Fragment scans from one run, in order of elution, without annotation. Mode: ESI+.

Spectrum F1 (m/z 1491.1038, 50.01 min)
#m/z	norm. int.
971.8694	100
968.8497	84
970.8228	60
969.8225	57
706.7257	55
704.1483	50
784.8414	48
788.7382	46
967.9386	32
786.7572	31
785.9094	28
707.8193	20
783.8970	19
705.8040	18

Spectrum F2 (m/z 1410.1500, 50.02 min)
#m/z	norm. int.
184.0733	100
185.0770	21
186.0777	10
124.9999	5
98.9843	2

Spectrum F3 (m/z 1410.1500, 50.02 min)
#m/z	norm. int.
705.7283	100
704.7576	95
888.7844	91
889.7845	66
706.6991	60
887.7803	55
703.7441	44
886.8159	16
890.7668	16
707.6703	12
718.7008	5
719.7428	4
720.7639	4
687.7874	3

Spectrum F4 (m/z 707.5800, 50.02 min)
#m/z	norm. int.
184.0733	100
185.0770	28
186.0777	24
187.0811	6
124.9999	3

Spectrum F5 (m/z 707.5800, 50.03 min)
#m/z	norm. int.
184.0740	100
186.0652	30
185.0787	30
689.7316	11
187.0505	8
688.9108	3

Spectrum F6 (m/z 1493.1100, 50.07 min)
#m/z	norm. int.
184.0731	100
1295.6609	17
1297.4683	14
1257.7488	9
542.4960	7
851.1841	5
948.0554	5
444.4070	5
641.4849	5
1296.2153	5
310.9510	5
990.7516	5
562.9675	5
370.7099	4

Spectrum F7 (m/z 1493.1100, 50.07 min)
#m/z	norm. int.
790.7061	100
973.7644	84
972.8527	51
703.8071	43
788.6237	32
704.8113	28
789.9553	24
725.7750	20
971.8789	14
705.7783	11
970.8921	11
894.0405	10
1101.9634	8
702.8829	7

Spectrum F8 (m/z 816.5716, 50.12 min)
#m/z	norm. int.
631.6525	100
629.6448	49
630.6807	25
184.0853	10
628.6924	10
718.6726	9
798.3977	8
799.7640	4
799.1254	3
627.6844	3
648.4952	2
675.7709	2
647.7296	2

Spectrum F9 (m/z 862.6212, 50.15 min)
#m/z	norm. int.
844.7767	100
520.6234	35
538.6088	12
677.6984	12
731.7207	9
700.6384	3
845.5865	3
682.8517	3
628.5724	2

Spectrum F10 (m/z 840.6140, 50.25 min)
#m/z	norm. int.
655.7028	100
654.7437	17
653.7151	10

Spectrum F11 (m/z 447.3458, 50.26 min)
#m/z	norm. int.
289.1659	100
141.1717	63
307.2872	32
85.1223	20
99.1290	16
431.2371	11
149.0560	8
429.4957	6
167.0036	2

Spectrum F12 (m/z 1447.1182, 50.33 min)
#m/z	norm. int.
927.7294	100
744.6503	73
703.6727	55
758.6819	9
928.4885	5
717.7775	2
745.2731	2

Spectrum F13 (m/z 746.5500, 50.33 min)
#m/z	norm. int.
184.0733	100
185.0770	22
186.0775	10
124.9998	3

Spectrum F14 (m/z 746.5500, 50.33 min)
#m/z	norm. int.
184.0951	100
386.3448	43
388.3538	35
185.0914	25
728.7561	15
361.3725	10
186.0935	9
359.3993	7
605.4962	4
622.7175	3
687.7118	2

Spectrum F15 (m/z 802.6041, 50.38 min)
#m/z	norm. int.
743.5736	100
603.6827	33
184.1512	24
784.7538	23
619.6061	17
617.7642	15
744.7279	8
703.7540	6
504.4860	5
661.9467	5
647.7231	5
444.4488	4
503.5031	4
704.7878	4

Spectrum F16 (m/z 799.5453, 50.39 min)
#m/z	norm. int.
627.6862	100
781.8188	22
614.7269	14
658.7625	10
740.5940	8
184.1116	5
626.8400	4
496.4941	4
604.7274	4
653.7655	3
460.3902	3
790.8325	3
701.8452	3
185.0868	3

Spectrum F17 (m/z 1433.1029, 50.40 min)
#m/z	norm. int.
914.7490	100
913.7937	62
731.6490	62
730.6575	56
704.7144	52
703.7228	44
915.7200	40
732.6348	20
705.6972	13
745.7019	7
744.7898	6
718.7234	4
728.6089	3
746.6502	3

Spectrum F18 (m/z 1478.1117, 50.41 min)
#m/z	norm. int.
744.7780	100
1218.3562	71
1126.9948	63
746.7766	62
745.7061	55
708.7052	46
770.7286	46
734.7408	44
732.6550	41
769.6974	40
1418.2699	38
734.0842	33
748.8182	28
707.8008	27

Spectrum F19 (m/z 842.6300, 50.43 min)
#m/z	norm. int.
657.6968	100
655.6531	43
656.7964	29
757.7755	14
572.3884	12
623.6357	11
824.8086	10
184.0957	8
783.6727	8
654.7935	5
784.6135	5
782.5590	4
653.7837	3
454.5085	3

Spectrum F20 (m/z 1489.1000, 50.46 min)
#m/z	norm. int.
782.6974	100
706.6716	78
783.7012	39
707.6790	27
796.7450	16
720.7140	12
797.7665	6
965.7633	5
889.7679	5
966.7875	4
721.6902	4
1429.1873	4
1430.2745	3
744.6866	3

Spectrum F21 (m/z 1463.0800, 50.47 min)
#m/z	norm. int.
756.6918	100
706.6746	86
757.6725	40
707.6693	29
770.6857	14
720.6787	12
771.6951	7
939.7365	6
1403.3022	5
889.7437	5
721.6763	5
940.7666	4
1404.2152	4
890.7521	2

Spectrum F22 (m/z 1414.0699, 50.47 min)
#m/z	norm. int.
707.6888	100
706.7969	92
708.6190	23
721.7167	16
720.7054	13
890.7805	7
889.7760	5
1354.1312	4
722.6864	4
891.7867	2
1355.1831	2

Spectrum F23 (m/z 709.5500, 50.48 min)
#m/z	norm. int.
184.0734	100
185.0770	35
186.0777	29
187.0812	4
124.9999	3

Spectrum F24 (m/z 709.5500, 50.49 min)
#m/z	norm. int.
184.1237	100
185.1205	41
186.0740	26
187.0897	4

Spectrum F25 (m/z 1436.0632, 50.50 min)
#m/z	norm. int.
730.7014	100
706.6760	96
731.6689	34
707.6467	32
744.6853	15
720.7014	15
745.6812	6
913.7593	6
1378.1855	5
889.7415	5
721.7099	5
1377.1628	4
729.7690	3
914.7535	3

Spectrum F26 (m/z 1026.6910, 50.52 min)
#m/z	norm. int.
540.6233	100
864.8046	41
702.6978	21
522.6476	16
864.0844	10
1008.9094	5
541.4309	2

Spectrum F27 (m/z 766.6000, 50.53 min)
#m/z	norm. int.
184.0733	100
625.5101	58
338.2773	12
583.4705	10
146.9818	9
337.2737	8
185.0769	7
707.4621	7
339.2800	6
624.5067	6
623.5027	4
561.4874	3
186.0780	3
203.1797	2

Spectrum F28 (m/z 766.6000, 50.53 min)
#m/z	norm. int.
625.6415	100
624.7365	13
707.6233	13
623.6555	8
184.0700	5
708.6656	4
626.2474	3

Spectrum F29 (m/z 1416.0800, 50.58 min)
#m/z	norm. int.
184.0734	100
185.0771	23
186.0777	12
125.0000	9
98.9844	3

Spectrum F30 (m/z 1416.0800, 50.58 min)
#m/z	norm. int.
708.7123	100
707.7346	94
709.6844	53
706.7374	41
722.7024	16
721.7061	14
891.8149	8
723.7106	8
1356.2980	6
710.6750	6
720.7394	6
892.7783	5
890.7740	5

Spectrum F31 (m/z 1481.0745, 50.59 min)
#m/z	norm. int.
1128.3899	100
1129.1676	71
706.7408	18
961.3666	16
776.5961	15
774.9694	13
725.8759	13
1130.4724	13
778.7113	12
1090.4756	10
959.8755	10
1109.0865	9
1116.0529	9
704.7344	8

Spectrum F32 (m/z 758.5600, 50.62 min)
#m/z	norm. int.
184.0808	100
185.1075	29
186.1308	11

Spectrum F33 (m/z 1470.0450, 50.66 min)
#m/z	norm. int.
706.6558	100
764.7902	70
1116.4192	24
1117.2622	20
764.0704	16
720.6521	14
1117.9984	10
778.8386	9
1092.1282	7
1411.2711	6
889.7396	5
1091.2527	4
762.7368	4
707.7974	4

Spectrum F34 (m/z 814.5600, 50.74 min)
#m/z	norm. int.
673.6348	100
629.6906	100
628.7725	14
627.6602	8
184.0701	4
716.7156	3

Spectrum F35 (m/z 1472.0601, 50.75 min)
#m/z	norm. int.
765.7122	100
764.6953	87
706.6723	73
707.6907	69
766.6760	42
708.6136	19
720.7279	15
721.8054	12
779.7317	11
778.6936	11
1118.2557	10
1412.1833	10
889.7872	9
1119.1826	8

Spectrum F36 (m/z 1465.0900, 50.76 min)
#m/z	norm. int.
757.7368	100
707.7142	85
758.7251	79
706.7214	54
708.7027	52
756.7244	51
771.7201	16
721.7356	15
759.7250	13
772.7391	11
1405.3291	10
722.7329	9
720.6770	8
770.7220	7

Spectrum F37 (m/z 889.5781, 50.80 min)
#m/z	norm. int.
706.6351	100
704.6980	97
629.6669	35
758.6874	19
871.6443	16
757.7572	8
703.7561	8
791.8945	3
831.7791	3
720.8093	3
628.7803	2
627.6166	2
583.3870	2
621.2937	2

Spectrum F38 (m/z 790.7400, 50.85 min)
#m/z	norm. int.
605.7051	100
649.6812	27
604.7197	17
184.1234	14
603.7112	13
648.7095	3
647.6479	2

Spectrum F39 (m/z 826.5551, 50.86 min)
#m/z	norm. int.
627.7087	100
641.7064	59
808.7577	13
685.6671	3
184.0616	3
728.8521	3
341.4118	2

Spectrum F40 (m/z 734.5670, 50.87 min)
#m/z	norm. int.
184.1539	100
185.1519	13
496.5930	3
716.8477	3
186.1283	2

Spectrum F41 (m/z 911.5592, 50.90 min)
#m/z	norm. int.
651.7059	100
283.0965	47
629.7386	22
650.7566	7
669.6908	5
893.8446	3

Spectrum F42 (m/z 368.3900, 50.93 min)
#m/z	norm. int.
243.2795	100
273.3051	80
287.3153	71
147.1804	53
203.2454	53
149.0775	39
175.2093	34
135.1409	30
205.2158	24
313.3857	23
187.1539	17
201.1830	13
133.1642	13
95.0831	11

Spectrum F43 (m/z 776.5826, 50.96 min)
#m/z	norm. int.
635.6707	100
591.7056	36
184.1261	18
758.7413	9

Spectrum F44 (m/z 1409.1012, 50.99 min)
#m/z	norm. int.
889.7280	100
706.6493	68
703.6970	60
720.6818	9
890.5758	3
717.7728	3
707.3798	3
886.8257	2

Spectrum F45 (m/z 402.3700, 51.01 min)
#m/z	norm. int.
367.4453	100
385.4464	46
384.4654	29
255.2820	6
366.4188	6
233.2931	5
283.3460	4
213.2402	3
133.1179	3
247.2943	3
151.1442	3
161.1833	2
368.3362	2
215.1593	2

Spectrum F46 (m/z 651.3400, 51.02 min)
#m/z	norm. int.
634.4553	100
295.3379	94
633.8159	42
322.0656	39
367.4192	14
632.7490	9
211.1280	7
267.3237	7
157.1211	6
181.1756	5
183.0810	5
595.6136	5
325.3112	5
155.1327	5

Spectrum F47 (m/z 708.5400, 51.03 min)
#m/z	norm. int.
184.0732	100
185.0769	25
186.0776	11
124.9999	2

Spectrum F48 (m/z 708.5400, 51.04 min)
#m/z	norm. int.
184.0510	100
185.0425	27
186.0259	11

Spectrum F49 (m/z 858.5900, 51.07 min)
#m/z	norm. int.
184.0925	100
185.1307	25
840.7480	19
673.6785	18
498.4822	7
186.1538	7
771.6865	6
651.7467	4
361.4047	3
760.7566	3
208.0923	2

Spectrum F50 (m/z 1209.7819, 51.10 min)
#m/z	norm. int.
902.8671	100
1192.1730	43
901.9237	32
578.7158	31
577.8187	21
576.8455	20
740.8011	20
1006.9750	18
1173.9869	11
738.9070	11
790.8257	10
732.6432	9
900.9370	8
1200.6301	8

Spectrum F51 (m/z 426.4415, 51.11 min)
#m/z	norm. int.
408.4203	100
165.0890	4
396.4311	4
278.1571	4
159.9491	4
397.4615	3
101.9429	3

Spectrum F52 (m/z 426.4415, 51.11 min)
#m/z	norm. int.
409.4830	100
367.3758	13
366.4470	13
382.9764	8
381.4569	7
351.4110	6
329.4008	6
396.9092	6
395.4077	5
327.2766	5
166.1648	5
220.1899	4
390.4688	4
145.1345	4

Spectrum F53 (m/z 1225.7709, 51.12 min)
#m/z	norm. int.
1208.1528	100
730.7228	48
706.9051	40
574.3116	25
933.0159	24
732.8306	22
1167.6107	21
914.7651	21
1043.1047	20
1157.0294	20
721.8497	19
922.0242	19
755.5903	18
1217.1790	18

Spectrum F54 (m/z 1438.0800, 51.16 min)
#m/z	norm. int.
732.7249	100
706.7192	93
733.6813	40
707.6803	32
746.7457	16
720.7393	15
889.7153	6
915.7852	6
721.7388	6
747.7190	5
1379.1522	4
1380.2339	4
916.8362	3
890.8412	3

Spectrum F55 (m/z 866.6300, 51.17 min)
#m/z	norm. int.
735.6752	100
681.7739	92
808.7631	62
734.7610	51
848.7405	33
807.8344	23
184.1017	16
568.5195	10
680.7767	9
679.9606	8
733.7604	8
849.7454	8
725.8400	7
629.8888	6

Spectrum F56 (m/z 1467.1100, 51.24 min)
#m/z	norm. int.
733.7448	100
734.7058	64
732.7833	58
747.7620	16
748.7395	12
735.7119	10
746.7482	9
916.7864	6
917.8153	6
1407.2889	6
915.7599	3

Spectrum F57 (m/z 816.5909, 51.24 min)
#m/z	norm. int.
184.0636	100
675.6541	15
631.7004	10
630.7769	3
506.4925	2

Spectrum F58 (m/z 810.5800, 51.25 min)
#m/z	norm. int.
184.0734	100
185.0770	31
186.0777	24
187.0811	5
124.9999	3

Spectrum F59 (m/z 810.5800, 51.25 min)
#m/z	norm. int.
184.1019	100
185.0732	37
186.0903	26
187.0956	6

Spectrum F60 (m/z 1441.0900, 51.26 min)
#m/z	norm. int.
733.6971	100
707.7228	97
734.6960	69
708.6916	57
706.7209	54
732.7184	48
747.7449	15
721.7355	13
735.7272	11
722.6992	11
1381.2192	10
748.7036	10
709.7158	9
720.6754	8

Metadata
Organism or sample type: Mus musculus; MERS coronavirus
Instrument: LTQ Orbitrap Velos
Material: lung
Treatment: icMERS-CoV MA1 infection, 5x10^6 pfu
Strain: C57BL/6J-hDPP4
Time: day 7
Method: lipidomics LC-MS/MS positive mode, LTQ Orbitrap Velos, HSS T3
Dose: 5x10^6 pfu
Data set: Mouse lung lipidome response to an icMERS coronavirus MM001
